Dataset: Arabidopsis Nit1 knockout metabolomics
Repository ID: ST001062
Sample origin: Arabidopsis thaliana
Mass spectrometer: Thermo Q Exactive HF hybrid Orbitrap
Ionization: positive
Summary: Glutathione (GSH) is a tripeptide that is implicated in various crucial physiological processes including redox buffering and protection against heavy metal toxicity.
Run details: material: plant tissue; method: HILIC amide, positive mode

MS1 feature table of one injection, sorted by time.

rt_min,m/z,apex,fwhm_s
6.38,255.1125,3.2e6,9
6.38,84.0445,1.8e6,11
6.38,624.1329,9.1e5,6
6.38,540.1906,8.2e5,2
6.38,483.1649,4.4e6,3
6.38,814.3336,2.8e6,3
6.38,210.0877,2.1e6,4
6.38,118.0653,2.0e6,7
6.38,102.1279,1.5e6,13
6.38,406.1359,1.4e6,2
6.38,156.1133,1.4e6,16
6.39,619.2769,4.5e6,4
6.39,146.0636,4.3e6,15
6.39,403.1172,1.2e6,2
6.40,374.2025,2.5e6,3
6.40,144.9823,1.1e6,15
6.40,158.0814,9.0e5,15
6.40,480.1692,8.0e5,2
6.41,309.1574,1.2e6,2
6.41,104.1071,7.9e5,14
6.42,352.1607,4.8e6,3
6.42,130.0500,2.6e6,10
6.42,118.0864,2.5e6,4
6.42,150.1127,2.5e6,4
6.42,76.0758,2.1e6,1
6.42,185.1399,1.2e6,2
6.42,326.1449,9.7e5,2
6.42,385.1068,9.0e5,2
6.42,162.0763,7.9e5,3
6.42,350.0876,1.2e6,3
6.42,207.0693,9.7e5,3
6.43,358.1501,3.5e6,4
6.43,116.0708,1.1e6,5
6.43,214.0777,7.8e5,25
6.44,611.1614,6.4e6,4
6.44,340.1609,2.5e6,3
6.44,163.1330,2.1e6,13
6.44,158.1177,1.5e6,2
6.44,502.1713,1.5e6,2
6.45,482.2239,3.2e6,3
6.45,130.0500,2.2e6,4
6.45,408.1155,9.8e5,2
6.45,492.2085,8.1e5,2
6.45,76.0758,5.1e6,3
6.45,194.1543,1.2e6,30
6.46,443.1600,2.3e6,3
6.47,231.1706,1.3e6,4
6.47,333.1561,9.2e5,2
6.48,465.0969,6.4e6,3
6.48,660.1536,9.0e5,2
6.48,230.1866,8.7e5,3
6.49,84.0445,1.7e6,4
6.50,118.0653,1.9e6,7
6.50,483.1649,1.3e6,3
6.50,255.1586,1.0e6,2
6.50,63.5390,9.2e5,2
6.51,288.1082,3.8e6,4
6.51,480.1695,1.7e6,3
6.51,174.1128,7.8e5,4
6.52,177.1059,1.1e6,4
6.53,358.2077,5.9e6,2
6.53,146.0636,4.3e6,2
6.53,335.1318,3.7e6,2
6.53,330.1763,3.3e6,3
6.53,351.1058,2.8e6,3
6.53,130.0501,2.2e6,2
6.53,74.0966,2.1e6,3
6.53,84.0446,1.6e6,2
6.53,129.1388,1.1e6,3
6.53,151.0967,1.1e6,3
6.53,130.0977,1.1e6,4
6.53,313.1501,7.9e5,3
6.54,391.0909,3.4e6,2
6.54,160.1334,2.8e6,5
6.54,285.1232,8.6e5,2
6.54,375.1169,9.8e5,2
6.55,118.0864,3.3e6,6
6.55,442.2190,2.4e6,1
6.55,285.1484,2.2e6,2
6.55,84.0445,1.6e6,4
6.55,464.1686,1.5e6,2
6.55,181.0531,1.3e6,5
6.55,397.1725,1.2e6,2
6.55,96.0809,9.4e5,2
6.55,411.1881,9.4e5,2
6.56,441.1795,1.4e6,2
6.57,494.1188,6.6e6,2
6.57,96.0809,4.6e6,2
6.57,213.0907,2.5e6,2
6.57,136.1123,2.3e6,2
6.57,539.1768,2.2e6,3
6.57,103.5383,1.6e6,2
6.57,700.2819,1.4e6,3
6.57,103.5405,1.1e6,2
6.57,63.0258,9.8e5,2
6.57,356.1455,9.6e5,3
6.58,202.1263,5.5e6,13
6.58,381.1404,4.3e6,2
6.58,184.1157,4.3e6,2
6.58,118.0864,3.7e6,11
6.58,234.0984,2.9e6,2
6.58,185.1235,2.7e6,2
6.58,138.1279,2.6e6,2
6.58,395.1917,1.5e6,2
6.58,532.0748,1.2e6,3
6.58,436.1439,1.1e6,3
6.58,170.1000,9.4e5,2
6.58,134.0966,9.1e5,2
6.58,225.0761,7.9e5,2
6.58,159.1130,7.7e5,2
6.59,382.1725,9.1e5,2
6.59,452.1178,8.5e5,4
6.60,130.0500,2.7e6,5
6.61,358.1501,4.0e6,4
6.61,163.1119,9.9e5,4
6.61,443.2982,4.4e6,3
6.61,402.1401,1.3e6,3
6.62,339.1192,4.3e6,3
6.62,164.1106,4.3e6,3
6.62,179.1069,2.4e6,4
6.62,222.0434,9.0e5,3
6.63,524.1776,3.5e6,5
6.63,355.1181,2.1e6,4
6.63,480.1693,1.7e6,2
6.63,486.1611,1.2e6,3
6.63,325.1074,1.1e6,3
6.63,490.1925,9.7e5,3
6.63,193.0499,8.8e5,3
6.63,458.1300,8.1e5,3
6.64,235.1114,2.6e6,3
6.64,118.0653,1.7e6,6
6.64,198.0874,1.3e6,3
6.64,305.0871,1.8e6,3
6.64,611.1613,1.7e6,6
6.64,84.9114,1.3e6,8
6.64,102.1279,1.1e6,16
6.64,358.1139,9.8e5,6
6.65,145.1086,4.5e6,3
6.65,161.0632,2.6e6,2
6.65,176.0742,2.4e6,3
6.65,210.0612,2.3e6,2
6.65,199.0636,1.8e6,3
6.65,395.1917,1.6e6,3
6.65,153.0759,1.4e6,2
6.65,175.1192,1.3e6,5
6.65,412.2184,1.1e6,5
6.65,132.0843,1.0e6,2
6.65,130.0864,1.0e6,3
6.65,184.0736,9.6e5,6
6.65,148.0792,9.1e5,2
6.65,362.1089,8.0e5,2
6.65,205.0346,7.8e5,2
6.65,84.0809,7.7e5,3
6.66,146.0602,5.5e6,2
6.66,130.0500,4.1e6,7
6.66,352.1607,3.6e6,2
6.66,265.1122,3.5e6,3
6.66,241.0822,3.4e6,2
6.66,386.1452,2.3e6,2
6.66,191.0851,2.3e6,3
6.66,91.0290,2.1e6,2
6.66,147.0765,1.7e6,4
6.66,185.0447,1.7e6,2
6.66,91.0309,1.4e6,2
6.66,170.1177,1.4e6,6
6.66,174.0222,1.3e6,2
6.66,303.1456,1.3e6,3
6.66,380.1920,1.2e6,2
6.66,373.1464,1.2e6,2
6.66,232.1198,1.2e6,17
6.66,471.1770,1.1e6,2
6.66,741.2248,1.0e6,2
6.66,440.2495,9.4e5,4
6.66,81.0340,8.4e5,2
6.66,128.0707,8.1e5,5
6.66,233.1127,8.1e5,5
6.67,431.0017,4.0e6,2
6.67,332.1343,3.3e6,2
6.67,328.1970,9.6e5,3
6.67,378.1401,8.9e5,2
6.67,84.0445,1.7e6,5
6.67,391.1349,1.2e6,2
6.67,232.0640,1.0e6,3
6.67,588.2659,8.6e5,2
6.68,212.1285,3.5e6,2
6.68,424.2116,2.9e6,2
6.68,234.0199,2.2e6,4
6.68,230.1525,2.0e6,2
6.68,111.0918,1.2e6,10
6.68,183.1495,1.1e6,2
6.68,260.1905,1.1e6,2
6.69,74.0965,3.0e6,3
6.69,74.0602,8.1e5,29
6.69,191.1433,7.9e5,3
6.70,100.0758,6.4e6,5
6.70,339.1192,2.3e6,2
6.70,129.1387,2.0e6,4
6.70,384.1771,1.7e6,2
6.70,267.1108,1.1e6,3
6.71,88.0758,7.2e6,11
